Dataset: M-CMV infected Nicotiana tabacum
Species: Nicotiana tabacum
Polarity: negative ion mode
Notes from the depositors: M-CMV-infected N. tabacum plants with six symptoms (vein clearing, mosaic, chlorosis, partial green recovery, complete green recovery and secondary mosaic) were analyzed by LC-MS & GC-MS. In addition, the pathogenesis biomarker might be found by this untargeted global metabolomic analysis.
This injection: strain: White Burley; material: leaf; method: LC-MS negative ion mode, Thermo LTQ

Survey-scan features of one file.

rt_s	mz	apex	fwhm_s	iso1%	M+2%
351	863.9	4.5e3	3	-	-
351	855.4	4.1e3	9	-	-
351	892.0	3.7e3	5	-	-
351	824.7	3.2e3	4	-	-
351	420.2	2.7e3	4	-	-
351	941.7	2.5e3	4	-	-
351	685.9	2.4e3	4	-	-
351	361.4	2.3e3	4	-	-
351	551.5	2.0e3	5	-	-
351	738.6	1.4e3	4	-	-
351	740.5	1.3e3	7	-	-
351	391.5	1.2e3	3	-	-
351	265.4	1.0e3	5	-	-
351	397.8	4.6e3	3	-	-
351	431.4	4.3e3	4	-	-
351	864.4	4.2e3	6	-	-
351	700.7	4.0e3	5	-	-
351	763.6	3.9e3	5	-	-
351	393.2	3.4e3	6	-	-
351	449.3	2.9e3	3	-	-
351	736.7	2.8e3	5	-	-
351	943.0	2.4e3	4	-	-
351	656.9	2.2e3	3	-	-
351	429.6	2.2e3	3	-	-
351	812.8	2.0e3	4	-	-
351	180.2	1.9e3	3	-	-
351	889.5	1.8e3	3	-	-
351	944.9	1.8e3	1	-	-
351	919.5	1.8e3	5	-	-
351	955.3	1.7e3	2	-	-
351	850.9	1.3e3	7	-	-
352	305.4	3.6e3	8	-	-
352	688.7	3.2e3	6	-	-
352	642.3	3.0e3	2	-	-
352	691.5	2.6e3	3	-	-
352	949.3	2.5e3	5	-	-
352	277.4	2.4e3	23	-	-
352	782.6	1.6e3	8	-	-
352	707.7	1.0e3	9	-	-
352	826.1	3.6e3	3	-	-
352	354.1	3.3e3	7	-	-
352	768.6	2.5e3	6	-	-
352	691.2	2.1e3	4	-	-
352	438.6	1.9e3	3	-	-
352	712.9	1.7e3	5	-	-
352	546.6	1.5e3	3	-	-
352	408.3	1.4e3	2	-	-
352	229.1	1.3e3	16	-	-
352	626.9	1.1e3	5	-	-
353	733.7	2.9e3	11	-	-
353	729.7	2.4e3	3	-	-
353	848.8	2.2e3	2	-	-
353	944.0	2.0e3	10	-	-
353	880.7	1.9e3	3	-	-
353	949.6	1.8e3	5	-	-
353	153.0	1.6e3	5	-	-
353	267.4	1.2e3	4	-	-
353	297.5	4.7e3	2	-	-
353	485.4	4.2e3	5	32	-
353	705.5	2.8e3	6	-	-
353	491.4	2.4e3	3	-	-
353	649.7	2.2e3	5	-	-
353	694.7	2.1e3	3	-	-
353	918.4	1.9e3	3	-	-
353	879.6	1.9e3	5	-	-
353	801.6	1.8e3	5	-	-
353	951.1	1.4e3	1	-	-
353	597.4	1.4e3	4	-	-
353	334.6	4.1e3	4	29	-
353	369.4	2.2e3	2	-	-
353	693.6	2.0e3	6	-	-
353	891.0	1.9e3	5	-	-
353	175.1	1.8e3	5	-	-
353	797.4	1.7e3	6	-	-
353	385.2	1.5e3	7	-	-
353	551.8	1.4e3	4	-	-
353	851.4	1.1e3	2	-	-
353	687.7	9.5e2	3	-	-
353	692.6	9.5e2	4	-	-
354	788.8	4.5e3	13	-	-
354	823.7	2.6e3	5	-	-
354	696.9	1.8e3	9	-	-
354	784.7	1.7e3	3	67	-
354	609.6	1.7e3	3	-	-
354	865.3	1.6e3	4	-	-
354	678.8	1.4e3	4	-	-
354	583.5	1.3e3	7	-	-
354	435.5	9.9e2	4	-	-
354	372.6	4.6e3	8	-	-
354	327.4	3.3e3	6	-	-
354	825.7	2.6e3	2	-	-
354	735.7	2.5e3	12	-	-
354	370.6	1.8e3	5	-	-
354	892.9	1.5e3	14	-	-
354	323.3	9.0e2	7	-	-
354	301.3	6.9e2	5	-	-
355	630.5	1.2e3	4	-	-
355	85.0	9.5e2	16	-	-
355	587.8	8.3e2	2	-	-
355	104.0	8.3e2	11	-	-
